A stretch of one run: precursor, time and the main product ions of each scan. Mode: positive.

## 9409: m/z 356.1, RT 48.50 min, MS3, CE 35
Intense (above 25% of base peak): 328.0, 243.0
Moderate (5-25%): 225.1, 327.3

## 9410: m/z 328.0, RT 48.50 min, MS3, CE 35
Intense (above 25% of base peak): 243.0, 199.2, 121.3
Moderate (5-25%): 151.5, 312.6

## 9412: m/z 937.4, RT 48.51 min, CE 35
Intense (above 25% of base peak): 908.6, 778.6, 575.7, 854.1, 897.6, 548.0, 643.7, 667.3, 877.1, 784.9
Moderate (5-25%): 862.0, 871.8, 340.4, 339.0, 838.2, 709.3, 749.1, 622.4

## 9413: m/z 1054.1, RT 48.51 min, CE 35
Intense (above 25% of base peak): 825.7, 569.1, 667.5, 291.4, 1036.7, 502.3, 1035.6, 800.6, 676.5
Moderate (5-25%): 442.3, 922.9, 678.1, 997.7, 608.7, 412.3, 942.0, 696.6, 1011.0

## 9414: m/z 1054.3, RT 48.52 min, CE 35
Intense (above 25% of base peak): 694.5, 1038.6, 940.8, 1037.4, 862.5, 1009.6, 844.1, 1036.6, 994.3, 996.5, 922.5, 1024.8, 961.9, 937.2, 1024.1, 854.7, 807.5, 842.3

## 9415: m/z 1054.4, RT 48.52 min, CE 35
Intense (above 25% of base peak): 825.6, 807.4, 694.4, 809.6
Moderate (5-25%): 779.4, 841.7, 864.9, 973.2, 938.5, 826.5, 742.3, 923.3, 789.2, 439.5, 609.0, 768.9, 343.5, 808.2

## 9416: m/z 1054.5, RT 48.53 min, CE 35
Intense (above 25% of base peak): 825.3, 883.6, 826.1
Moderate (5-25%): 1036.5, 296.2, 940.7, 960.9, 692.3, 808.1, 975.7, 712.6, 797.4, 768.5, 814.8, 1012.1, 716.7, 694.5, 648.4

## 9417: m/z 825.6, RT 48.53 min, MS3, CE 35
Intense (above 25% of base peak): 655.2, 789.3, 676.4
Moderate (5-25%): 561.3, 543.9, 609.6, 629.5, 674.6, 279.3, 597.6, 595.0
Faint (below 5%): 581.6, 807.6

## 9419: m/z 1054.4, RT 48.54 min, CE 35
Intense (above 25% of base peak): 1031.6, 825.5, 1034.3, 610.6, 808.6, 637.4, 807.4, 892.4, 1019.4, 1035.6
Moderate (5-25%): 1026.5, 826.4, 859.6, 939.6, 696.6, 674.7, 940.7, 590.5

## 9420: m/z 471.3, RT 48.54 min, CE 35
Intense (above 25% of base peak): 356.2
Moderate (5-25%): 328.0
Faint (below 5%): 243.0

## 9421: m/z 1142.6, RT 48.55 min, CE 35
Intense (above 25% of base peak): 774.3, 1005.3, 981.3, 950.6, 898.6, 1124.7, 422.2, 1066.2, 583.6, 1038.6
Moderate (5-25%): 1080.7, 783.6, 1072.2, 995.7, 1011.5, 963.7, 691.5, 601.1

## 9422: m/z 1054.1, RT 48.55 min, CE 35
Intense (above 25% of base peak): 1037.8, 940.4, 845.7, 799.6, 807.4, 1019.5, 968.3, 943.7, 889.6, 1035.9, 905.5, 416.4
Moderate (5-25%): 1007.9, 596.5, 1017.0, 599.7, 408.3, 282.3

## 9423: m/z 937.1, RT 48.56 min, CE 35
Intense (above 25% of base peak): 911.2, 813.0, 888.4, 923.0, 850.5, 860.7, 922.4, 919.5, 899.6, 858.7, 671.3, 901.6, 291.6
Moderate (5-25%): 546.4, 897.5, 904.3, 258.1, 733.0

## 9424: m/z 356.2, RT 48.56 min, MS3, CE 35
Intense (above 25% of base peak): 328.1, 242.9
Moderate (5-25%): 327.2, 225.1

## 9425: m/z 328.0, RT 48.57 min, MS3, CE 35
Intense (above 25% of base peak): 243.1, 166.9
Moderate (5-25%): 194.7, 225.2

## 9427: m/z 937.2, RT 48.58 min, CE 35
Intense (above 25% of base peak): 887.9, 880.7, 895.7, 682.5, 908.6, 883.2, 791.0, 799.6, 578.2, 919.6, 901.4, 897.7, 628.1, 710.2, 561.5, 920.8, 787.4, 544.2

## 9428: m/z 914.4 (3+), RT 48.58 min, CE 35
Intense (above 25% of base peak): 1917.1, 1999.8, 1973.1, 1937.8, 1958.2, 1912.4, 1854.1, 1936.6, 1878.8, 1914.8, 1955.0, 1947.2, 1985.4
Moderate (5-25%): 1996.7, 1000.4, 1977.0, 1953.1, 1984.1

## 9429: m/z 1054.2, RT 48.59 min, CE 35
Intense (above 25% of base peak): 940.6, 1035.6, 904.5, 1037.0, 905.4, 922.7, 880.3, 825.6, 783.6
Moderate (5-25%): 941.5, 788.6, 668.3, 1018.6, 939.4, 528.3, 906.3, 891.8, 609.1

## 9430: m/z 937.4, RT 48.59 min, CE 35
Intense (above 25% of base peak): 921.6, 798.4, 791.0, 848.2, 920.3, 752.7, 571.2
Moderate (5-25%): 760.9, 792.9, 737.6, 815.8, 413.2, 910.5, 844.6, 488.3
Faint (below 5%): 483.8, 824.3, 669.8

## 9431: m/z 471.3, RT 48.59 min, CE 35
Intense (above 25% of base peak): 356.2
Moderate (5-25%): 374.3, 259.1, 327.9, 258.2, 324.2, 373.3, 260.1, 342.3, 453.5
Faint (below 5%): 242.8, 384.3, 227.1, 146.6, 421.3, 241.9, 461.9, 361.4

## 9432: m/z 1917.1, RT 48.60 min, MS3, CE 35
Intense (above 25% of base peak): 1905.9, 1879.5, 1909.4, 1888.9, 1914.6, 1908.8
Moderate (5-25%): 1871.5, 1895.0, 1903.6, 1900.9, 1885.1, 1894.0, 1819.5, 1893.1, 1843.0, 1862.2, 1854.6, 1887.4

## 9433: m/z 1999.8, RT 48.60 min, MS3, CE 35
Intense (above 25% of base peak): 1966.6, 1996.3, 1933.6, 1968.9, 1959.4, 1960.8, 1956.4, 1988.6, 1975.5, 1982.5, 1944.3, 1899.2, 1927.5, 1954.5, 1976.7
Moderate (5-25%): 1986.6, 1958.2, 1972.5

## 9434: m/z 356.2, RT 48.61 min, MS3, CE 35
Intense (above 25% of base peak): 243.0, 327.9
Moderate (5-25%): 225.0, 242.3

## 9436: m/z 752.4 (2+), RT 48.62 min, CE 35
Intense (above 25% of base peak): 953.2, 459.5, 767.2, 578.6, 678.6, 652.4, 870.8, 589.4
Moderate (5-25%): 1034.6, 1179.7, 537.3, 734.2, 910.2, 717.6, 590.6, 546.3, 731.2, 697.4

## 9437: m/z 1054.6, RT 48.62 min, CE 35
Intense (above 25% of base peak): 884.8, 962.4, 937.6, 821.6, 904.1, 940.4, 941.4, 783.4, 1037.5, 1013.8, 921.6
Moderate (5-25%): 922.6, 861.8, 1011.8, 753.6, 724.6, 610.4, 398.1

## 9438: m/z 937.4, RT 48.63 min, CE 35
Intense (above 25% of base peak): 875.5, 860.8, 805.9, 673.1, 867.2, 641.5, 440.6
Moderate (5-25%): 888.4, 906.3, 597.3, 863.0, 751.3, 648.9, 909.4, 659.4, 843.7, 922.8, 780.7

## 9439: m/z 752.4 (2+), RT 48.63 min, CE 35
Intense (above 25% of base peak): 1034.4, 470.4
Moderate (5-25%): 918.1, 874.5, 807.9, 634.4, 678.6, 564.2, 668.6, 589.6, 591.7, 734.7, 590.8, 569.6, 1005.6, 818.2, 1347.8
Faint (below 5%): 1035.3

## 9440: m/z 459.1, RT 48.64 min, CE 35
Intense (above 25% of base peak): 255.1

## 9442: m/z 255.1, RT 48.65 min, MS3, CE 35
Intense (above 25% of base peak): 199.0, 227.1, 137.0, 237.1
Moderate (5-25%): 255.2, 185.1, 209.0, 145.0
Faint (below 5%): 165.2, 155.1, 115.2, 180.9, 157.2, 213.1, 153.1, 171.2

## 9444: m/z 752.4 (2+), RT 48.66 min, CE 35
Intense (above 25% of base peak): 1034.2, 1066.9, 470.5, 585.5, 400.7, 789.2, 679.4, 651.3, 724.7, 457.3, 1314.7, 652.6, 620.2, 734.5, 669.7, 825.6
Moderate (5-25%): 598.0, 1016.7

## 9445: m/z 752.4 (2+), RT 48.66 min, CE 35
Intense (above 25% of base peak): 1034.6, 470.2
Moderate (5-25%): 1035.5, 800.2, 694.3
Faint (below 5%): 743.4, 1017.3, 679.3, 937.0, 822.5, 849.5, 590.6, 569.6, 1356.6, 258.1, 1033.9, 942.9, 885.6

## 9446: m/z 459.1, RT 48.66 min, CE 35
Intense (above 25% of base peak): 255.1

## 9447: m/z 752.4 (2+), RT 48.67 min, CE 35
Intense (above 25% of base peak): 1035.4
Moderate (5-25%): 953.7, 911.9, 736.8, 314.2, 735.4, 624.7, 711.8, 851.8, 1024.7, 745.1, 1324.9, 887.1, 640.3, 470.6, 708.5
Faint (below 5%): 908.9, 581.6

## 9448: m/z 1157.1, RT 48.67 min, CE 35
Intense (above 25% of base peak): 1114.0, 957.8, 1027.2, 1059.4, 1139.9, 711.5, 1138.9, 875.9, 638.3, 552.7, 1007.5
Moderate (5-25%): 1137.7, 1087.9, 985.7, 785.2, 850.5, 573.0, 956.1

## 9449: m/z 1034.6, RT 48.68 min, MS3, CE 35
Intense (above 25% of base peak): 1017.3, 901.3, 820.5
Moderate (5-25%): 369.3, 999.5, 806.4, 689.1, 671.6, 935.6, 1000.4, 902.6, 1016.4, 1017.9
Faint (below 5%): 990.8, 919.3, 588.6

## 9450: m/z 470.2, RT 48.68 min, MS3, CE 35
Intense (above 25% of base peak): 259.2

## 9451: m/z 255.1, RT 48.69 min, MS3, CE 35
Intense (above 25% of base peak): 199.1, 227.1, 137.0
Moderate (5-25%): 237.1, 255.1, 185.0, 145.1, 211.2, 209.0, 157.0
Faint (below 5%): 149.0, 120.9, 155.2, 181.2, 213.1, 141.1, 153.3, 165.1

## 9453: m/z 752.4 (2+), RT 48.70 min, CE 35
Intense (above 25% of base peak): 857.3, 906.2, 590.6, 851.6, 1063.1, 689.5, 322.3, 507.8, 427.3
Moderate (5-25%): 624.7, 1028.5, 591.3, 734.6, 733.9, 708.5, 865.6, 1362.2, 978.2

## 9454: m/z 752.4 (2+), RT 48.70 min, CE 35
Intense (above 25% of base peak): 1034.4, 470.3
Faint (below 5%): 1035.4, 1016.6, 935.3, 795.0

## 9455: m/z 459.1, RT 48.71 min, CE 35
Intense (above 25% of base peak): 255.1

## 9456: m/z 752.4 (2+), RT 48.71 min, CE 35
Intense (above 25% of base peak): 735.3, 617.0, 590.6, 470.3, 616.1, 1035.4, 589.3, 551.3, 505.5
Moderate (5-25%): 1034.3, 694.5, 683.2, 376.2, 1350.1, 605.5

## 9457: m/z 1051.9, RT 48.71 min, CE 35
Intense (above 25% of base peak): 1013.7, 939.7, 1035.7, 769.9, 1034.9, 890.9, 957.9, 539.3, 1033.6, 829.9, 593.5, 911.3, 807.6, 958.9, 1023.4, 695.4
Moderate (5-25%): 580.4, 799.5

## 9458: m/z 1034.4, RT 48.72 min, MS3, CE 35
Intense (above 25% of base peak): 1017.4, 1016.6
Moderate (5-25%): 999.4, 902.6, 919.9, 884.5, 703.1, 998.5, 806.2, 691.3, 885.5, 558.1, 592.6, 484.3, 429.1, 989.7, 641.3, 886.6

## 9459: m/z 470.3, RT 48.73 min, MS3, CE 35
Intense (above 25% of base peak): 258.1, 194.6
Moderate (5-25%): 388.9

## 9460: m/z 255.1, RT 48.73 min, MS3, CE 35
Intense (above 25% of base peak): 199.1, 227.0, 137.0
Moderate (5-25%): 237.0, 145.1, 209.0, 255.1, 185.1, 132.9, 181.0
Faint (below 5%): 165.1

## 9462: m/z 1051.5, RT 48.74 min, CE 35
Intense (above 25% of base peak): 826.5, 1004.9
Moderate (5-25%): 922.5, 1007.7, 931.2, 1008.4

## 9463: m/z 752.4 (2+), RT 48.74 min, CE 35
Intense (above 25% of base peak): 1034.5, 1035.7, 471.4, 470.5, 689.9, 590.4
Moderate (5-25%): 606.3, 689.2, 721.8, 1018.1, 893.5, 735.2, 873.1, 1466.6, 573.5, 392.5, 434.5, 476.3

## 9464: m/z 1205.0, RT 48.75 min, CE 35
Intense (above 25% of base peak): 1187.5, 1158.9, 1141.8, 1184.0, 685.0, 1011.7
Moderate (5-25%): 1186.7, 1151.5, 1104.9, 864.8, 1179.4, 632.8, 688.6, 1094.4, 921.5, 1143.7, 1174.9, 887.5

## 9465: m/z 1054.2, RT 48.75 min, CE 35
Intense (above 25% of base peak): 1035.7, 940.9, 411.2, 595.4, 648.6, 1019.2, 878.5, 717.5, 787.7, 923.7
Moderate (5-25%): 869.2, 995.7, 993.7, 683.7, 608.5, 783.6, 510.2, 647.4

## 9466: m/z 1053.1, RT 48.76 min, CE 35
Intense (above 25% of base peak): 999.8, 888.9, 987.3, 957.6, 921.6, 620.4, 1036.6, 702.9, 991.6, 753.1, 940.5, 939.6, 1012.7, 893.7, 986.1
Moderate (5-25%): 850.5, 792.6, 1033.3

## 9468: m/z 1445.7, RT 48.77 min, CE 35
Intense (above 25% of base peak): 1416.5, 1424.4, 1287.8, 1094.8, 1390.3, 1283.3, 1426.3, 1381.2, 1382.6, 1417.2
Moderate (5-25%): 1151.8, 1422.2, 1427.7, 1417.9, 1410.7, 1397.4, 1284.0, 1428.8

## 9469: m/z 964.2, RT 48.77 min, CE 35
Intense (above 25% of base peak): 947.6, 771.6, 927.1
Moderate (5-25%): 638.9, 954.7, 834.2, 753.8, 917.6, 936.4, 859.0, 721.4, 668.5, 928.9, 625.6, 685.6, 624.3, 563.5, 585.7

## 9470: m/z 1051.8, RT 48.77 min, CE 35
Intense (above 25% of base peak): 1028.0, 1034.6, 981.8, 960.8, 942.0, 974.1, 1035.7, 980.3, 1012.3, 899.6, 914.0, 939.6, 1043.4, 694.7, 833.8
Moderate (5-25%): 351.1, 933.6, 1008.4

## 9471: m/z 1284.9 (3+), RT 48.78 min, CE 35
Intense (above 25% of base peak): 1990.5, 1950.3, 1979.9, 1986.3, 1965.7, 1887.2, 1987.6, 1995.1, 1952.3, 1367.3, 1881.7, 1478.6, 1993.1
Moderate (5-25%): 1884.9, 1984.1, 1892.1, 1888.9, 1351.1

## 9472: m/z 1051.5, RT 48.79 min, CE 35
Intense (above 25% of base peak): 1008.2, 863.4, 1028.2, 1032.7, 827.5, 870.7, 1033.6, 969.6, 754.6
Moderate (5-25%): 415.4, 867.3, 711.9, 894.4, 875.8, 806.7, 979.2, 892.9, 896.0

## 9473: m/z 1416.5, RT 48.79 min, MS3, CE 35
Intense (above 25% of base peak): 922.1, 1399.1, 1190.2, 479.1

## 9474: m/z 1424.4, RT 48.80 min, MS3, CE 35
Intense (above 25% of base peak): 1025.4, 1049.7

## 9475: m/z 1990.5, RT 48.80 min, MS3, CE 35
Intense (above 25% of base peak): 1946.3, 1988.7, 1963.2, 1987.5, 1985.0, 1970.3
Moderate (5-25%): 1856.7, 1913.5, 1922.9, 1918.3, 1958.5, 1929.2, 1956.3, 1935.8, 1983.5, 1782.0, 1810.5, 1908.9

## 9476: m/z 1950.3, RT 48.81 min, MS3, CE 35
Intense (above 25% of base peak): 1944.6, 1937.4
Moderate (5-25%): 1847.3, 1867.6, 1909.6, 1781.5, 1905.2, 1921.7, 1870.2, 1769.3, 1924.1, 1866.0, 1868.3
Faint (below 5%): 1823.5, 1885.4, 1943.9, 1931.3, 1874.6

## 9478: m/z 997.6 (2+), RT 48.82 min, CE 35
Intense (above 25% of base peak): 939.3, 882.8, 1151.7, 1936.9, 1460.9, 1553.9
Moderate (5-25%): 843.5, 1950.4, 1094.7, 1462.1, 1264.8, 1252.8, 1555.0, 898.6, 1972.4, 1096.7, 900.5, 742.4

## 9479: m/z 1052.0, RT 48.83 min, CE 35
Intense (above 25% of base peak): 982.1, 841.0, 908.8, 1034.8, 939.8, 1014.8, 794.7, 1037.3, 799.9, 1035.7, 1010.0, 1036.4, 666.3
Moderate (5-25%): 759.0, 826.7, 839.6, 677.1, 1029.8

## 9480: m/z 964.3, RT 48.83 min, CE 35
Intense (above 25% of base peak): 933.0, 931.3, 937.4, 946.2, 945.3, 942.2, 924.2, 944.5, 949.6, 940.2, 922.1, 929.1, 908.8
Moderate (5-25%): 900.9, 950.9, 609.4, 874.9, 723.6

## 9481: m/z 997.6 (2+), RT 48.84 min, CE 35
Intense (above 25% of base peak): 939.1, 882.6, 1151.8, 1941.8, 1553.9, 1878.3, 1460.9, 1094.7, 1970.5, 1958.0
Moderate (5-25%): 900.5, 843.5, 1946.2, 898.6, 1264.9, 1923.1, 1968.7, 1918.1

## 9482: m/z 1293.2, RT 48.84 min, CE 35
Intense (above 25% of base peak): 1263.0, 1259.5, 1272.0, 1243.2, 1276.3, 1261.9, 1161.9, 1248.7, 1237.3, 1270.7, 952.6, 1095.4, 1266.5
Moderate (5-25%): 1206.1, 910.5, 1188.1, 1218.4, 1256.9

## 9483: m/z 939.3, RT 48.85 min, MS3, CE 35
Intense (above 25% of base peak): 925.2, 930.2, 883.1, 875.0, 857.7, 882.4, 874.2, 921.3, 810.7, 840.7, 925.9, 672.5, 616.0, 862.4, 788.4, 729.7, 803.3, 841.5

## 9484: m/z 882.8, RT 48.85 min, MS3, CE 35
Intense (above 25% of base peak): 784.5, 541.6, 826.1, 719.2, 783.8, 744.5, 711.4, 712.6, 637.6, 860.0, 824.8, 602.2, 657.3, 615.3, 874.0, 843.5, 811.4, 701.6

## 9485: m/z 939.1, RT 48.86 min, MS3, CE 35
Intense (above 25% of base peak): 857.6, 874.6
Moderate (5-25%): 719.6, 826.1, 293.5, 890.4, 688.0, 879.2

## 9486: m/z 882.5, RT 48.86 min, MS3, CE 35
Intense (above 25% of base peak): 868.6, 873.6, 818.3, 375.9, 826.3, 864.9, 781.8, 699.5, 805.0
Moderate (5-25%): 711.6, 568.1, 753.9, 723.2, 812.0, 411.3, 433.0, 293.7, 712.5

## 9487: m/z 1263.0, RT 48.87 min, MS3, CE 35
Intense (above 25% of base peak): 813.6, 635.5

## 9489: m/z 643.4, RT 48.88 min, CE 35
Intense (above 25% of base peak): 342.2, 512.4, 489.4, 625.5
Moderate (5-25%): 211.1, 484.3
Faint (below 5%): 302.1, 597.4, 399.2, 183.1, 494.3, 607.6, 577.4, 324.2

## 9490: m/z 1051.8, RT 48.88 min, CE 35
Intense (above 25% of base peak): 1026.4, 612.1
Moderate (5-25%): 981.9, 846.8, 939.6, 1035.8, 670.4, 990.6, 737.1, 807.8, 408.1, 876.5, 351.1
Faint (below 5%): 521.6

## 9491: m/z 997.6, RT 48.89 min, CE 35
Intense (above 25% of base peak): 939.0, 882.5
Moderate (5-25%): 843.4, 900.6, 898.6, 730.5, 930.2, 940.4, 925.2, 826.0, 988.0, 534.2, 977.7
Faint (below 5%): 873.8, 777.5, 742.4, 883.8, 941.0

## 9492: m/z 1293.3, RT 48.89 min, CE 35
Intense (above 25% of base peak): 1244.0, 1146.3, 1241.0, 1216.4, 1054.8, 1231.9, 1263.6, 432.4, 1276.9, 1274.9, 1203.2, 1231.1, 404.7, 1159.1, 1191.8, 1170.4, 1248.6, 1103.4

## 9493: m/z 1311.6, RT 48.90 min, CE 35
Intense (above 25% of base peak): 1286.5, 1290.6, 1293.9, 1197.6, 1277.1, 1220.0, 1179.6, 1256.7, 1244.8, 913.2, 1234.8, 1123.6, 1262.2, 980.0, 1257.7, 1136.6, 1285.2, 1216.0

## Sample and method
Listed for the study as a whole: food metagenome, blank sample
MS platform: LTQ-FT (Thermo Fisher Scientific)
Sample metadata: organism: food metagenome; food: Pork hum
Data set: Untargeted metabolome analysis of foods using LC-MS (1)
